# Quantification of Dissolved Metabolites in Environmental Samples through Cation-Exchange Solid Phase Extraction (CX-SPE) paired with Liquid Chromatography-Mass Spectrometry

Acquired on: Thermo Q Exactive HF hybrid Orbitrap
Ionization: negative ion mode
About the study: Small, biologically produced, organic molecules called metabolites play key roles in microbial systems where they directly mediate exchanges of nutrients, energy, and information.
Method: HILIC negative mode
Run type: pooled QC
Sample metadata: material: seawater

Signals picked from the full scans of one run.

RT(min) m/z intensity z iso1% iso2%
14.68 209.975 3.6e4 - - -
14.70 348.870 4.7e4 - - -
14.70 149.054 4.6e4 - - -
14.70 402.805 4.2e4 - - -
14.71 157.011 5.8e4 - - -
14.71 139.973 5.5e4 - - -
14.73 478.790 6.9e4 - - -
14.73 158.016 3.9e4 - - -
14.74 140.966 2.3e5 - - -
14.74 238.891 1.9e5 - - -
14.74 358.841 1.3e5 - - -
14.74 456.809 1.2e5 - - -
14.74 114.935 1.1e5 - - -
14.74 270.939 1.1e5 - - -
14.74 243.088 8.7e4 - - -
14.74 125.899 8.6e4 - - -
14.74 210.992 7.3e4 - - -
14.74 81.952 5.3e4 - - -
14.74 118.998 4.9e4 - - -
14.74 339.200 4.2e4 - - -
14.74 140.974 3.6e4 - - -
14.76 61.116 1.8e5 - - -
14.76 191.019 8.9e4 - - -
14.76 139.969 6.0e4 - - -
14.76 61.010 4.7e4 - - -
14.78 120.937 1.2e5 - - -
14.78 308.048 1.2e5 - - -
14.78 61.027 8.7e4 - - -
14.78 96.712 5.2e4 - - -
14.79 134.915 1.2e5 - - -
14.79 314.877 9.6e4 - - -
14.79 528.951 9.5e4 - - -
14.79 215.010 9.2e4 - - -
14.79 156.939 7.6e4 - - -
14.79 180.942 6.0e4 - - -
14.79 212.133 5.9e4 - - -
14.79 175.936 5.8e4 - - -
14.81 253.914 1.5e5 - - -
14.81 136.939 1.0e5 - - -
14.81 101.060 9.0e4 - - -
14.81 230.997 8.5e4 - - -
14.81 195.926 8.5e4 - - -
14.81 330.893 7.7e4 - - -
14.81 227.039 7.3e4 - - -
14.81 492.879 6.8e4 - - -
14.81 109.941 4.2e4 - - -
14.82 196.931 9.3e4 - - -
14.82 218.905 9.2e4 - - -
14.82 176.933 9.1e4 - - -
14.82 218.944 8.1e4 - - -
14.82 612.829 6.0e4 - - -
14.82 61.004 5.4e4 - - -
14.82 184.991 5.4e4 - - -
14.82 140.071 5.2e4 - - -
14.82 269.943 4.5e4 - - -
14.82 648.900 4.4e4 - - -
14.82 156.926 4.0e4 - - -
14.82 434.827 3.9e4 - - -
14.84 409.002 1.0e5 - - -
14.84 97.207 6.4e4 - - -
14.84 138.984 6.4e4 - - -
14.84 684.972 4.7e4 - - -
14.86 61.017 2.9e5 - - -
14.86 254.911 1.3e5 - - -
14.86 95.951 1.1e5 - - -
14.86 139.006 1.1e5 - - -
14.86 97.009 7.0e4 - - -
14.86 598.740 5.5e4 - - -
14.86 180.981 5.1e4 - - -
14.86 272.922 4.9e4 - - -
14.86 212.236 4.6e4 - - -
14.86 143.070 4.0e4 - - -
14.87 336.859 2.2e5 - - -
14.87 203.056 1.1e5 - - -
14.87 348.903 7.9e4 - - -
14.87 271.925 6.6e4 - - -
14.87 217.072 5.0e4 - - -
14.87 215.997 4.0e4 - - -
14.87 338.854 3.8e4 - - -
14.87 500.773 3.7e4 - - -
14.89 93.008 1.9e5 - - -
14.89 61.017 1.8e5 - - -
14.89 134.071 1.4e5 - - -
14.89 117.019 1.1e5 - - -
14.89 94.004 1.1e5 - - -
14.89 184.062 1.0e5 - - -
14.89 76.003 1.0e5 - - -
14.89 576.757 6.4e4 - - -
14.89 114.994 5.7e4 - - -
14.89 137.046 5.5e4 - - -
14.89 229.084 5.2e4 - - -
14.89 218.068 5.1e4 - - -
14.89 172.070 5.1e4 - - -
14.89 402.805 4.8e4 - - -
14.89 226.073 4.7e4 - - -
14.89 223.074 4.3e4 - - -
14.89 158.055 4.1e4 - - -
14.89 232.883 4.0e4 - - -
14.91 380.823 6.6e4 - - -
14.91 187.098 3.9e4 - - -
14.92 158.934 2.9e5 - - -
14.92 260.874 1.9e5 - - -
14.92 141.000 1.5e5 - - -
14.92 242.105 4.0e4 - - -
14.92 158.016 3.7e4 - - -
14.94 272.884 4.9e4 - - -
14.95 224.906 1.8e5 - - -
14.95 406.903 3.8e4 - - -
14.97 300.866 6.4e4 - - -
14.99 235.953 6.8e4 - - -
14.99 242.176 4.8e4 - - -
15.00 264.899 1.3e5 - - -
15.00 286.912 6.3e4 - - -
15.00 136.942 5.4e4 - - -
15.02 114.935 7.2e4 - - -
15.04 208.934 1.4e5 - - -
15.04 132.867 5.7e4 - - -
15.05 61.027 5.9e4 - - -
15.05 215.094 3.8e4 - - -
15.07 210.932 6.5e4 - - -
15.08 61.116 1.3e5 - - -
15.08 173.957 1.2e5 - - -
15.08 330.871 6.5e4 - - -
15.08 229.084 4.6e4 - - -
15.08 207.088 4.0e4 - - -
15.10 232.925 1.3e5 - - -
15.10 174.954 8.2e4 - - -
15.10 119.060 7.9e4 - - -
15.10 224.094 4.5e4 - - -
15.10 234.100 3.9e4 - - -
15.13 61.005 3.7e4 - - -
15.15 197.083 3.6e4 - - -
15.17 370.864 5.1e4 - - -
15.22 212.017 6.9e4 - - -
15.22 239.140 5.0e4 - - -
15.22 157.011 5.0e4 - - -
15.25 61.027 6.1e4 - - -
15.25 155.946 5.7e4 - - -
15.25 75.993 3.9e4 - - -
15.27 243.992 4.6e4 - - -
15.28 114.935 9.1e4 - - -
15.28 212.133 6.7e4 - - -
15.28 146.965 3.9e4 - - -
15.28 84.990 3.8e4 - - -
15.30 61.115 1.1e5 - - -
15.30 139.006 6.9e4 - - -
15.33 136.942 4.6e4 - - -
15.36 227.035 4.1e4 - - -
15.36 312.012 3.9e4 - - -
15.36 339.200 3.8e4 - - -
15.38 157.011 5.8e4 - - -
15.40 192.077 3.6e4 - - -
15.41 61.116 1.5e5 - - -
15.41 93.017 3.9e4 - - -
15.43 135.030 8.3e4 - - -
15.43 79.029 6.2e4 - - -
15.43 227.038 4.7e4 - - -
15.43 215.094 4.7e4 - - -
15.43 108.032 4.5e4 - - -
15.43 246.100 4.2e4 - - -
15.43 149.035 3.6e4 - - -
15.45 114.935 7.3e4 - - -
15.45 136.942 6.2e4 - - -
15.45 135.019 5.9e4 - - -
15.45 217.073 5.5e4 - - -
15.45 188.082 4.2e4 - - -
15.45 164.057 4.2e4 - - -
15.45 182.047 3.7e4 - - -
15.45 195.051 3.6e4 - - -
15.51 119.024 1.4e5 - - -
15.51 156.056 7.8e4 - - -
15.51 212.133 7.3e4 - - -
15.51 61.004 4.4e4 - - -
15.51 251.105 4.3e4 - - -
15.51 122.054 4.2e4 - - -
15.51 230.068 4.2e4 - - -
15.51 234.100 3.8e4 - - -
15.51 176.065 3.8e4 - - -
15.51 207.088 3.7e4 - - -
15.51 174.012 3.6e4 - - -
15.53 189.040 8.7e4 - - -
15.53 232.084 5.5e4 - - -
15.53 226.073 4.5e4 - - -
15.53 219.088 4.4e4 - - -
15.55 61.996 2.7e5 - - -
15.56 61.017 2.8e5 - - -
15.58 129.018 1.8e5 - - -
15.58 85.028 1.3e5 - - -
15.58 61.028 6.0e4 - - -
15.58 111.008 5.8e4 - - -
15.58 195.992 5.1e4 - - -
15.60 114.935 8.6e4 - - -
15.63 211.912 6.3e4 - - -
15.64 159.893 8.3e4 - - -
15.64 212.236 5.1e4 - - -
15.64 310.878 4.6e4 - - -
15.66 61.017 2.5e5 - - -
15.66 240.871 1.2e5 - - -
15.66 125.899 5.8e4 - - -
15.66 158.892 5.0e4 - - -
15.66 272.019 3.7e4 - - -
15.68 136.942 5.8e4 - - -
15.68 164.895 5.3e4 - - -
15.73 61.116 1.6e5 - - -
15.73 237.871 8.0e4 - - -
15.73 61.027 7.9e4 - - -
15.74 162.893 1.2e5 - - -
15.74 175.024 1.1e5 - - -
15.74 161.893 6.0e4 - - -
15.76 160.892 8.1e4 - - -
15.76 234.872 7.1e4 - - -
15.78 238.870 9.7e4 - - -
15.78 156.894 9.5e4 - - -
15.81 61.016 1.8e5 - - -
15.81 61.009 4.2e4 - - -
15.82 61.116 1.5e5 - - -
15.82 211.276 6.3e4 - - -
15.82 236.870 6.1e4 - - -
15.82 212.878 6.1e4 - - -
15.82 269.116 3.8e4 - - -
15.82 122.024 3.7e4 - - -
15.84 136.942 6.8e4 - - -
15.84 283.629 6.0e4 - - -
15.84 242.873 5.6e4 - - -
15.84 227.036 5.2e4 - - -
15.84 239.871 4.7e4 - - -
15.84 339.200 4.3e4 - - -
15.84 207.088 3.8e4 - - -
15.86 114.935 8.7e4 - - -
15.86 212.131 7.6e4 - - -
15.87 61.017 2.5e5 - - -
15.87 100.039 1.3e5 - - -
15.87 157.011 8.3e4 - - -
15.87 212.018 7.1e4 - - -
15.87 117.020 7.0e4 - - -
15.87 226.073 6.1e4 - - -
15.87 257.116 4.7e4 - - -
15.87 110.071 4.4e4 - - -
15.87 192.077 4.3e4 - - -
15.87 197.083 4.3e4 - - -
15.87 158.054 4.0e4 - - -
15.87 251.105 4.0e4 - - -
15.87 190.062 3.9e4 - - -
15.87 131.061 3.8e4 - - -
15.87 223.073 3.8e4 - - -
15.87 119.035 3.8e4 - - -
15.87 194.939 3.7e4 - - -
15.89 211.912 6.8e4 - - -
15.89 143.035 5.8e4 - - -
15.91 227.032 4.4e4 - - -
15.92 125.899 5.6e4 - - -
15.94 204.913 7.2e4 - - -
15.94 339.905 4.3e4 - - -
15.95 101.060 1.1e5 - - -
15.95 227.057 9.1e4 - - -
15.95 229.084 4.7e4 - - -
15.95 61.037 4.6e4 - - -
15.95 139.975 4.1e4 - - -
15.95 188.093 4.0e4 - - -
15.95 96.044 3.7e4 - - -
15.97 125.035 1.8e5 - - -
15.97 96.056 1.7e5 - - -
15.97 120.019 1.1e5 - - -
15.97 104.024 7.5e4 - - -
15.97 110.939 5.1e4 - - -
15.97 242.105 4.6e4 - - -
15.97 93.019 4.3e4 - - -
15.97 132.039 4.1e4 - - -
15.97 126.019 3.7e4 - - -
15.97 141.030 3.7e4 - - -
15.99 252.100 4.4e4 - - -
16.02 141.000 1.6e5 - - -
16.02 118.926 9.0e4 - - -
16.02 182.047 5.6e4 - - -
16.02 119.048 4.4e4 - - -
16.02 240.089 4.3e4 - - -
16.02 144.019 4.3e4 - - -
16.02 188.082 4.2e4 - - -
16.02 156.041 3.7e4 - - -
16.02 138.941 3.7e4 - - -
16.04 137.046 9.3e4 - - -
16.04 94.004 8.6e4 - - -
16.04 244.084 4.1e4 - - -
16.04 170.046 3.7e4 - - -
16.07 97.003 4.8e4 - - -
16.07 312.012 4.5e4 - - -
16.07 143.070 3.9e4 - - -
16.09 195.906 2.3e5 - - -
16.09 99.925 1.3e5 - - -
16.09 192.911 8.4e4 - - -
16.09 273.883 5.6e4 - - -
16.09 370.864 4.0e4 - - -
16.09 119.035 3.6e4 - - -
16.10 212.133 6.5e4 - - -
16.10 191.019 6.1e4 - - -
16.10 218.105 4.0e4 - - -
16.10 84.990 3.8e4 - - -
16.12 114.933 1.3e5 - - -
16.12 136.891 1.0e5 - - -
16.12 206.046 6.1e4 - - -
16.13 117.018 1.9e5 - - -
16.13 196.903 7.1e4 - - -
16.15 272.884 1.9e5 - - -
16.15 125.035 1.2e5 - - -
16.17 161.008 3.9e4 - - -
16.20 136.942 8.4e4 - - -
16.27 158.054 4.1e4 - - -
16.27 61.009 4.1e4 - - -
16.28 212.016 5.7e4 - - -
16.30 125.035 1.5e5 - - -
16.30 61.002 7.9e4 - - -
16.30 136.942 7.5e4 - - -
16.31 61.027 7.1e4 - - -
16.33 212.235 4.9e4 - - -
16.33 131.043 3.7e4 - - -
16.35 258.921 6.1e4 - - -
16.35 298.914 5.0e4 - - -
16.38 125.035 1.5e5 - - -
16.41 61.116 1.6e5 - - -
16.43 73.016 4.3e4 - - -
16.43 239.140 3.8e4 - - -
16.46 125.899 4.6e4 - - -
16.46 96.987 3.7e4 - - -
16.48 137.035 1.7e5 - - -
16.50 154.959 1.7e5 - - -
16.50 211.912 9.1e4 - - -
16.50 93.028 3.7e4 - - -
16.51 61.017 2.0e5 - - -
16.51 61.027 7.5e4 - - -
16.51 112.051 3.7e4 - - -
16.53 217.073 3.7e4 - - -
16.54 123.030 4.4e4 - - -
16.58 111.055 2.4e5 - - -
16.58 84.019 1.1e5 - - -
16.58 137.071 3.9e4 - - -
16.58 93.017 3.7e4 - - -
16.59 227.027 4.8e4 - - -
16.59 151.070 4.2e4 - - -
16.59 126.019 4.0e4 - - -
16.66 61.027 6.3e4 - - -
16.66 136.941 5.0e4 - - -
16.66 187.098 3.8e4 - - -
16.69 61.001 1.9e5 - - -
16.69 156.041 4.4e4 - - -
16.72 212.018 6.9e4 - - -
16.72 183.988 5.9e4 - - -
16.74 61.998 6.9e4 - - -
16.76 140.046 1.1e5 - - -
16.76 96.019 3.8e4 - - -
16.77 227.025 4.7e4 - - -
16.79 61.027 6.5e4 - - -
16.79 136.942 5.2e4 - - -
16.81 241.084 4.6e4 - - -
16.81 138.940 3.7e4 - - -
16.81 227.105 3.6e4 - - -
16.84 61.116 1.6e5 - - -
16.86 240.089 4.8e4 - - -
16.86 125.899 4.7e4 - - -
16.86 96.044 4.1e4 - - -
16.86 201.089 3.6e4 - - -
16.87 119.035 3.8e4 - - -
16.89 212.019 6.0e4 - - -
16.96 61.017 1.7e5 - - -
16.96 136.942 6.3e4 - - -
17.02 61.009 4.6e4 - - -
17.07 136.942 5.5e4 - - -
17.09 75.993 4.6e4 - - -
17.12 143.070 4.3e4 - - -
17.14 227.020 4.6e4 - - -
17.17 136.942 6.1e4 - - -
17.18 101.060 1.1e5 - - -
17.18 164.057 4.4e4 - - -
17.18 93.045 3.9e4 - - -
17.18 151.070 3.6e4 - - -
17.27 136.942 4.8e4 - - -
17.27 220.936 4.5e4 - - -
17.27 360.888 4.3e4 - - -
17.28 74.993 2.5e5 - - -
17.35 212.016 5.5e4 - - -
17.38 209.009 6.7e4 - - -
17.38 194.952 3.7e4 - - -
17.42 61.116 1.3e5 - - -
17.43 198.954 8.0e4 - - -
17.43 320.896 5.8e4 - - -
17.43 136.941 4.3e4 - - -
17.46 61.003 4.6e4 - - -
17.46 119.048 4.5e4 - - -
17.46 252.101 4.3e4 - - -
17.46 164.057 4.2e4 - - -
17.46 139.062 3.7e4 - - -
17.46 93.019 3.7e4 - - -
17.48 61.027 6.8e4 - - -
17.48 220.084 4.8e4 - - -
17.48 96.019 4.0e4 - - -
17.48 153.066 3.9e4 - - -
17.51 211.912 8.5e4 - - -
17.51 212.235 5.9e4 - - -
17.51 187.081 3.8e4 - - -
17.51 82.960 3.8e4 - - -
17.53 61.996 2.9e5 - - -
